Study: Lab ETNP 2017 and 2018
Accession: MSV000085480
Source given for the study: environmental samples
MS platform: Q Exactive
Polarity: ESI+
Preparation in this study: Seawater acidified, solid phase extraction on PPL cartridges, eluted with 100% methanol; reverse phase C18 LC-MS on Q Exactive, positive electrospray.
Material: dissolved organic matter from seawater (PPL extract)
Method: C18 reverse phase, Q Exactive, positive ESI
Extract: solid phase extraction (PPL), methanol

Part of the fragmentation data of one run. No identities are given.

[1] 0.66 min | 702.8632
# m/z (Th) | int
90.9767 | 40.2
158.9641 | 54.2
226.9516 | 100.0
294.9389 | 5.3
362.9265 | 19.9
430.9134 | 5.4

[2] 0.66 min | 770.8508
# m/z (Th) | int
90.9766 | 35.9
158.9641 | 50.3
226.9516 | 100.0
294.9392 | 4.0
362.9265 | 21.0
430.9132 | 9.3

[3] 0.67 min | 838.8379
# m/z (Th) | int
90.9766 | 25.8
158.9641 | 40.6
226.9515 | 100.0
294.9391 | 5.0
362.9261 | 25.3
430.9137 | 19.0
498.8997 | 2.3

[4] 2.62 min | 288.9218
# m/z (Th) | int
90.9766 | 100.0
129.9433 | 1.1
220.9345 | 32.4
237.9082 | 4.0
238.9441 | 1.2
255.9210 | 1.5
265.9037 | 2.0
271.1659 | 1.1
277.1703 | 1.2
288.9249 | 1.1

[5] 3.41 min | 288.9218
# m/z (Th) | int
84.9601 | 1.3
90.9766 | 100.0
139.9603 | 1.0
215.2671 | 1.2
220.9346 | 31.4
224.8965 | 1.2
229.1591 | 1.4
237.9080 | 3.1
242.9078 | 2.7
260.7766 | 1.2

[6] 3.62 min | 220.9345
# m/z (Th) | int
90.9766 | 100.0
95.0604 | 24.4
96.0683 | 4.9
105.0701 | 1.2
133.1013 | 1.7
137.0595 | 2.0
147.0311 | 1.0
151.1228 | 2.9
161.0958 | 2.0
163.1225 | 2.5
175.1115 | 3.5
179.1062 | 2.2
195.0450 | 1.6
203.0695 | 1.5
203.1070 | 3.2
203.1542 | 8.3
216.9329 | 1.2

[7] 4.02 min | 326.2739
# m/z (Th) | int
222.1485 | 17.0
223.1550 | 23.4
224.1613 | 100.0
225.1673 | 22.0
226.1738 | 33.3
237.1923 | 10.2
239.2054 | 19.7
250.1803 | 42.6
251.1868 | 11.7
252.1926 | 90.7
254.2047 | 16.2
269.2164 | 14.9
281.2191 | 17.9
283.2306 | 9.0
295.2344 | 44.8
296.2402 | 10.0
297.2472 | 75.4
326.2735 | 61.7

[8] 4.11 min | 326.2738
# m/z (Th) | int
163.1113 | 6.5
196.1666 | 10.4
222.1490 | 9.2
223.1557 | 8.6
224.1614 | 46.3
225.1677 | 10.5
226.1738 | 14.8
237.1927 | 22.0
239.2056 | 43.2
250.1801 | 49.0
251.1865 | 7.8
252.1926 | 100.0
254.2052 | 18.0
281.2196 | 7.1
295.2347 | 57.8
297.2473 | 71.6
308.2629 | 16.9
326.2731 | 32.6

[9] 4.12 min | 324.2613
# m/z (Th) | int
163.1117 | 7.9
194.1532 | 7.9
196.1659 | 7.0
222.1489 | 35.0
223.1552 | 9.7
224.1613 | 34.6
232.9276 | 5.5
235.1801 | 9.3
237.1929 | 49.3
250.1802 | 100.0
251.1855 | 5.7
252.1928 | 54.9
279.2070 | 5.8
281.2194 | 6.3
293.2224 | 21.9
295.2347 | 87.9
306.2504 | 9.3
324.2606 | 29.6

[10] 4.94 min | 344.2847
# m/z (Th) | int
159.0651 | 51.7
240.1599 | 14.7
241.1660 | 17.4
242.1719 | 100.0
243.1782 | 23.8
244.1844 | 40.0
257.2164 | 17.7
268.1908 | 43.9
269.1974 | 10.4
270.2034 | 91.6
271.2086 | 8.2
272.2156 | 12.0
287.2271 | 14.6
299.2297 | 23.1
313.2447 | 47.0
315.2575 | 71.7
326.2726 | 11.3
344.2861 | 38.1

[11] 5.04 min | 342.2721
# m/z (Th) | int
84.0810 | 3.8
212.1641 | 5.2
214.1772 | 5.9
240.1595 | 34.4
241.1654 | 13.3
242.1720 | 40.5
253.1906 | 3.7
255.2038 | 24.2
268.1909 | 100.0
269.1971 | 8.2
270.2032 | 63.5
297.2177 | 5.3
299.2298 | 5.6
301.0732 | 10.8
311.2328 | 24.2
313.2454 | 87.5
324.2621 | 8.4
342.2755 | 16.8

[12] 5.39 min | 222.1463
# m/z (Th) | int
84.9600 | 4.5
90.9767 | 3.9
91.0542 | 2.4
105.0693 | 2.9
111.9685 | 3.9
119.0491 | 4.7
119.0852 | 2.2
123.0798 | 2.1
139.9637 | 3.6
157.9734 | 2.8
166.1222 | 3.1
178.1229 | 4.5
222.1467 | 100.0

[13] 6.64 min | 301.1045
# m/z (Th) | int
85.0650 | 7.9
93.0096 | 8.3
147.0920 | 18.5
233.8090 | 8.9
236.9207 | 29.5
254.9322 | 21.8
271.3032 | 9.5
301.1053 | 100.0

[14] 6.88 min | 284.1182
# m/z (Th) | int
114.0605 | 2.0
128.0605 | 1.5
138.9998 | 5.5
140.0036 | 2.3
189.0023 | 1.2
210.1837 | 2.9
211.0578 | 17.2
212.0610 | 26.7
212.1976 | 1.6
284.1185 | 100.0

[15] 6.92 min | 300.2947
# m/z (Th) | int
100.1122 | 5.4
196.1697 | 8.3
197.1752 | 9.7
198.1823 | 42.6
199.1880 | 12.6
200.1945 | 14.8
211.2139 | 8.3
213.2264 | 11.4
224.2010 | 53.2
225.2075 | 7.1
226.2134 | 100.0
227.2193 | 9.1
228.2262 | 17.4
255.2403 | 7.2
269.2556 | 60.5
271.2684 | 83.4
282.2836 | 9.0
300.2951 | 27.6

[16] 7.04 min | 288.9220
# m/z (Th) | int
90.9766 | 100.0
109.0498 | 1.2
109.0639 | 1.0
109.1009 | 1.2
123.0804 | 6.9
145.1014 | 1.1
171.1159 | 1.2
175.0015 | 1.8
185.9309 | 1.1
201.1249 | 26.1
220.9346 | 30.8
224.8996 | 1.0
227.1405 | 3.4
229.1231 | 1.3
242.9071 | 3.1
243.1368 | 8.0
266.1154 | 2.1
271.1315 | 9.7

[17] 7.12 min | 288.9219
# m/z (Th) | int
90.9767 | 100.0
97.1014 | 2.9
101.0598 | 2.9
111.0441 | 4.2
125.0964 | 5.3
129.0546 | 3.7
143.1064 | 2.8
147.0654 | 2.5
148.8211 | 1.1
173.0959 | 1.6
175.0017 | 3.8
191.9074 | 1.2
201.1263 | 1.9
220.9348 | 35.5
237.9081 | 1.3
242.9079 | 2.6
243.0993 | 1.4
271.1321 | 1.4

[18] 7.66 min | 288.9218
# m/z (Th) | int
90.9766 | 100.0
128.9334 | 1.3
158.9641 | 1.7
219.0737 | 1.4
220.9346 | 37.3
220.9558 | 2.2
242.9076 | 5.3

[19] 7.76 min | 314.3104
# m/z (Th) | int
184.2034 | 4.9
210.1851 | 7.6
211.1907 | 13.9
212.1979 | 47.4
213.2045 | 11.5
214.2105 | 14.4
225.2298 | 8.9
227.2417 | 12.4
238.2167 | 50.9
239.2232 | 7.9
240.2292 | 100.0
241.2360 | 5.8
242.2419 | 15.3
269.2568 | 7.6
283.2712 | 49.4
285.2838 | 77.6
296.2992 | 7.4
314.3102 | 21.4

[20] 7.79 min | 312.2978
# m/z (Th) | int
84.0808 | 3.7
111.0805 | 5.5
182.1898 | 3.5
209.1890 | 3.2
210.1852 | 39.3
211.1912 | 11.0
212.1977 | 38.7
225.2293 | 14.4
238.2165 | 100.0
239.2217 | 8.7
240.2292 | 59.0
253.2608 | 3.8
267.2423 | 5.3
269.2550 | 5.9
281.2591 | 29.8
283.2714 | 93.1
294.2860 | 5.8
312.2968 | 16.2

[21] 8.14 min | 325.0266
# m/z (Th) | int
94.8830 | 2.2
148.9935 | 6.9
167.0045 | 19.0
185.0159 | 2.9
274.9165 | 3.1
278.0906 | 2.7
279.0205 | 5.0
297.0319 | 100.0
297.0656 | 4.8
299.0115 | 17.2
315.0424 | 71.8
317.0216 | 16.0
320.0471 | 8.5
325.0278 | 16.5

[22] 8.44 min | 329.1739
# m/z (Th) | int
81.0701 | 3.0
83.0492 | 4.8
107.0855 | 3.0
109.0647 | 3.4
117.0697 | 3.9
135.0804 | 3.0
149.0960 | 3.0
163.0749 | 3.7
175.0757 | 7.4
177.0911 | 3.0
227.1062 | 4.6
251.1432 | 3.1
265.1587 | 4.4
269.1535 | 4.5
283.1703 | 8.0
293.1536 | 4.9
311.1639 | 16.9
329.1724 | 100.0

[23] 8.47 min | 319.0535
# m/z (Th) | int
93.0699 | 1.7
157.1013 | 1.7
159.1172 | 2.0
171.1168 | 1.6
213.9840 | 7.0
231.9951 | 100.0
236.9993 | 2.0
240.0088 | 2.2
250.0056 | 93.2
255.0110 | 35.0
255.1739 | 2.2
268.0165 | 2.2
273.0217 | 16.7
273.1846 | 3.5
278.0270 | 3.9
283.1693 | 2.8
296.0710 | 2.2
301.1795 | 5.8

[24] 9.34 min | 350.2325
# m/z (Th) | int
81.0700 | 11.0
105.0699 | 16.8
109.1012 | 19.9
121.1012 | 10.9
133.1014 | 12.9
145.1013 | 11.5
163.1116 | 12.7
207.1014 | 16.2
219.1384 | 13.5
269.1897 | 27.5
273.1849 | 25.3
287.2001 | 39.8
297.1847 | 54.7
309.1454 | 24.9
315.1950 | 88.0
333.1686 | 32.1
333.2063 | 100.0
350.2349 | 53.0

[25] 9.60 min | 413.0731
# m/z (Th) | int
80.9476 | 3.6
82.9449 | 3.7
110.0550 | 3.4
115.0866 | 14.3
123.0413 | 5.1
287.7293 | 4.1
301.1292 | 3.8
413.0729 | 100.0

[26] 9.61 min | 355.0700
# m/z (Th) | int
77.0302 | 4.4
82.9449 | 7.2
90.9771 | 7.0
91.0574 | 100.0
108.0889 | 4.6
114.0733 | 5.9
268.9783 | 17.7
273.1071 | 6.6
285.0098 | 59.4
303.0199 | 19.7
308.8997 | 10.2
352.9365 | 5.0
355.0699 | 65.8

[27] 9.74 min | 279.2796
# m/z (Th) | int
80.9480 | 6.1
81.0700 | 0.8
149.0233 | 4.5
167.1544 | 1.9
173.0508 | 1.6
201.0459 | 2.2
209.2013 | 10.0
219.0571 | 37.4
279.2796 | 100.0

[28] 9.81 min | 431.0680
# m/z (Th) | int
90.9767 | 43.7
91.0574 | 100.0
110.0039 | 3.5
112.0887 | 3.1
114.0735 | 7.2
158.9640 | 31.9
204.2251 | 4.1
226.9516 | 18.8
344.9765 | 93.7
367.9942 | 5.5
380.0029 | 3.5
415.0385 | 23.4

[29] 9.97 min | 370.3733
# m/z (Th) | int
86.0934 | 4.0
266.2487 | 10.3
267.2527 | 13.4
268.2607 | 49.7
269.2663 | 14.6
270.2736 | 13.5
281.2928 | 6.1
283.3048 | 14.2
294.2793 | 52.6
295.2843 | 9.9
296.2917 | 100.0
297.2970 | 7.4
298.3033 | 15.9
325.3181 | 10.6
327.3312 | 6.2
339.3338 | 52.1
341.3463 | 59.2
370.3751 | 17.3

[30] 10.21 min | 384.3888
# m/z (Th) | int
254.2817 | 5.4
280.2643 | 11.7
281.2704 | 14.5
282.2759 | 58.7
283.2820 | 13.0
284.2885 | 15.8
295.3085 | 6.1
297.3206 | 9.2
308.2950 | 41.3
309.3011 | 10.8
310.3073 | 100.0
311.3131 | 8.5
312.3203 | 14.6
316.1861 | 6.3
339.3329 | 9.2
353.3495 | 42.7
355.3621 | 54.8
384.3868 | 14.6

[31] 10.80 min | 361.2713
# m/z (Th) | int
96.8686 | 0.8
97.1012 | 3.0
129.0181 | 6.9
149.0233 | 23.0
167.0337 | 0.9
184.8893 | 1.2
185.0813 | 2.4
207.1157 | 0.9
264.1523 | 1.0
361.2714 | 100.0

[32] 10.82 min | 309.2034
# m/z (Th) | int
80.9474 | 3.4
82.9446 | 3.3
90.9765 | 4.3
95.0854 | 6.1
107.0850 | 6.4
109.1006 | 7.7
111.0802 | 4.5
119.0845 | 4.1
121.1000 | 6.9
123.1163 | 6.1
133.1008 | 3.3
135.1164 | 4.0
137.0947 | 3.5
223.1523 | 3.7
244.9804 | 5.2
262.9921 | 4.8
267.1558 | 6.8
309.2008 | 100.0

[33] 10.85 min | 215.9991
# m/z (Th) | int
87.9770 | 100.0
91.9558 | 1.3
129.1394 | 1.4
133.9277 | 1.9
134.0712 | 4.3
151.9386 | 10.1
169.9493 | 1.8
173.9886 | 62.0
175.0972 | 5.8
198.1499 | 2.1

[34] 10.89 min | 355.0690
# m/z (Th) | int
75.0263 | 1.8
91.0573 | 100.0
93.0366 | 3.5
114.0733 | 10.9
266.9984 | 2.6
268.9783 | 21.3
285.0096 | 71.1
303.0202 | 22.2
339.0392 | 1.3
355.0699 | 58.6

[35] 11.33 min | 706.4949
# m/z (Th) | int
91.0571 | 2.2
186.8908 | 2.1
299.0606 | 3.1
327.0782 | 17.9
355.0681 | 3.6
357.0701 | 3.4
383.1410 | 28.0
439.2027 | 53.8
495.2657 | 100.0
551.3281 | 52.3
607.3917 | 61.7
663.4544 | 39.2
679.5381 | 2.7

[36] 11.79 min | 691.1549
# m/z (Th) | int
91.0575 | 20.4
92.0569 | 4.1
93.0544 | 11.5
167.0550 | 3.3
168.0561 | 3.0
169.0524 | 3.6
225.0425 | 2.8
241.0920 | 2.9
242.0952 | 3.5
243.0891 | 3.2
359.0648 | 3.4
361.0273 | 3.9
362.0269 | 8.8
363.0237 | 10.3
364.0259 | 6.5
433.0836 | 2.6
435.0807 | 3.5
691.1566 | 100.0

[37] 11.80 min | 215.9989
# m/z (Th) | int
87.9770 | 100.0
93.0446 | 2.2
97.0762 | 2.6
107.0604 | 4.3
122.0714 | 2.6
134.0716 | 14.4
135.0789 | 1.7
136.0871 | 1.9
148.0870 | 3.5
158.0713 | 2.3
163.0978 | 1.4
173.0820 | 2.1
173.9887 | 62.7
174.0887 | 2.9
175.0976 | 20.6
176.1059 | 4.8
189.1124 | 3.1
199.0970 | 1.6

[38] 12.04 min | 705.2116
# m/z (Th) | int
91.0574 | 100.0
167.0555 | 23.5
223.0643 | 26.1
285.0091 | 27.6
286.0105 | 25.2
287.0079 | 25.4
299.0605 | 33.7
300.0623 | 33.1
301.0597 | 27.9
355.0694 | 27.7
356.0711 | 48.0
357.0688 | 49.6
358.0685 | 40.0
359.0283 | 24.2
360.0290 | 33.2
361.0269 | 38.5
362.0264 | 29.7
432.0858 | 22.5

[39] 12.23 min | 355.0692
# m/z (Th) | int
82.9450 | 6.4
90.9769 | 8.4
91.0573 | 100.0
93.0367 | 5.6
112.1522 | 2.2
114.0733 | 10.3
218.9178 | 3.5
244.9779 | 2.4
267.0014 | 4.2
268.9775 | 20.1
285.0095 | 61.9
303.0197 | 25.2
355.0701 | 56.0

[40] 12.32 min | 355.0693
# m/z (Th) | int
82.9451 | 7.7
90.9767 | 8.1
91.0574 | 100.0
93.0366 | 3.4
114.0733 | 10.9
114.0807 | 2.2
158.9644 | 3.2
218.9204 | 2.5
266.9984 | 5.0
268.9791 | 22.1
285.0095 | 60.6
303.0203 | 21.3
355.0699 | 62.8

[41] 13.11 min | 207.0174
# m/z (Th) | int
84.9459 | 1.3
98.9613 | 1.1
102.9562 | 1.5
115.9640 | 100.0
116.9718 | 7.2
133.9745 | 47.3
138.9799 | 2.1
142.9749 | 1.1
148.0866 | 1.0
156.9906 | 12.9
165.1134 | 1.2
165.9908 | 8.8
184.0015 | 15.3
190.0973 | 1.3
207.0173 | 2.6

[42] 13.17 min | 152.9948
# m/z (Th) | int
79.9965 | 8.2
88.0042 | 16.2
88.9523 | 16.7
89.0019 | 100.0
97.0095 | 6.1
98.0072 | 52.6
98.0171 | 8.4
100.0143 | 25.4
101.0111 | 13.4
111.9682 | 74.9
112.0178 | 47.3
115.9640 | 6.9
117.9594 | 29.6
118.9674 | 5.9
129.9789 | 36.3
135.9700 | 19.3
140.9753 | 11.6
152.9949 | 7.1

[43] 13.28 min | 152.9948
# m/z (Th) | int
79.9966 | 8.7
88.0044 | 10.6
88.0232 | 12.0
88.9524 | 25.9
89.0020 | 100.0
97.0095 | 8.2
98.0072 | 61.0
100.0145 | 22.9
101.0113 | 12.5
111.9683 | 98.8
112.0179 | 37.5
115.9637 | 7.3
117.9595 | 30.9
129.9789 | 54.4
130.0164 | 10.5
135.9700 | 22.3
140.9753 | 14.6
152.9950 | 9.2
